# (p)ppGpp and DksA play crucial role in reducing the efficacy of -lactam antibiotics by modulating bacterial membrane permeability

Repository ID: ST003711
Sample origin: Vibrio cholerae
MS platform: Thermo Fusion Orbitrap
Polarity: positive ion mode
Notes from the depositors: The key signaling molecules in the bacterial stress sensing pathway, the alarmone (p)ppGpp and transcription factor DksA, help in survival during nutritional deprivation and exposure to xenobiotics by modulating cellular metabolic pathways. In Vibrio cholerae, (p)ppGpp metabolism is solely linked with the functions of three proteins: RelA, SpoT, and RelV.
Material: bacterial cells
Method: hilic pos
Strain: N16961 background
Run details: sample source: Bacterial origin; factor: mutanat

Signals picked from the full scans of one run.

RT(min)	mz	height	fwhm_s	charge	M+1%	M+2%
2.20	346.2336	1.2e4	11	-	-	-
2.20	282.2217	1.0e4	278	-	-	-
2.20	167.0928	8.0e3	7	-	-	-
2.20	689.4947	7.3e3	25	-	-	-
2.20	126.0663	6.9e3	12	-	-	-
2.23	460.2694	6.4e4	11	-	-	-
2.23	796.7845	4.4e4	7	-	-	-
2.23	302.0637	4.3e4	12	-	-	-
2.23	449.3488	4.1e4	5	-	-	-
2.23	421.3174	4.0e4	5	-	-	-
2.23	798.7817	3.8e4	7	-	-	-
2.23	794.7874	3.4e4	7	-	-	-
2.23	817.7141	3.0e4	7	-	-	-
2.23	360.2017	3.0e4	11	1	18	-
2.23	819.7110	2.7e4	9	-	-	-
2.23	800.7789	2.4e4	7	-	-	-
2.23	815.7166	2.3e4	5	-	-	-
2.23	258.1085	2.2e4	18	-	-	-
2.23	838.6433	2.0e4	5	-	-	-
2.23	840.6403	1.7e4	11	-	-	-
2.23	836.6459	1.7e4	7	-	-	-
2.23	821.7081	1.7e4	7	-	-	-
2.23	822.6694	1.6e4	5	-	-	-
2.23	859.5723	1.4e4	9	-	-	-
2.23	824.6662	1.2e4	11	-	-	-
2.23	861.5696	1.2e4	14	-	-	-
2.23	845.5959	1.1e4	14	-	-	-
2.23	219.2087	1.1e4	9	-	-	-
2.23	286.0898	1.1e4	9	-	-	-
2.23	841.6011	9.1e3	14	-	-	-
2.23	272.1242	8.6e3	12	-	-	-
2.23	846.4420	8.5e3	18	-	-	-
2.23	297.2174	8.4e3	41	-	-	-
2.23	243.1704	7.6e3	23	-	-	-
2.23	502.2437	6.9e3	28	-	-	-
2.23	556.2753	6.8e3	18	-	-	-
2.23	368.2416	6.4e3	41	-	-	-
2.23	374.3629	6.0e3	11	-	-	-
2.26	235.1190	2.7e4	16	-	-	-
2.26	307.0822	1.7e4	9	-	-	-
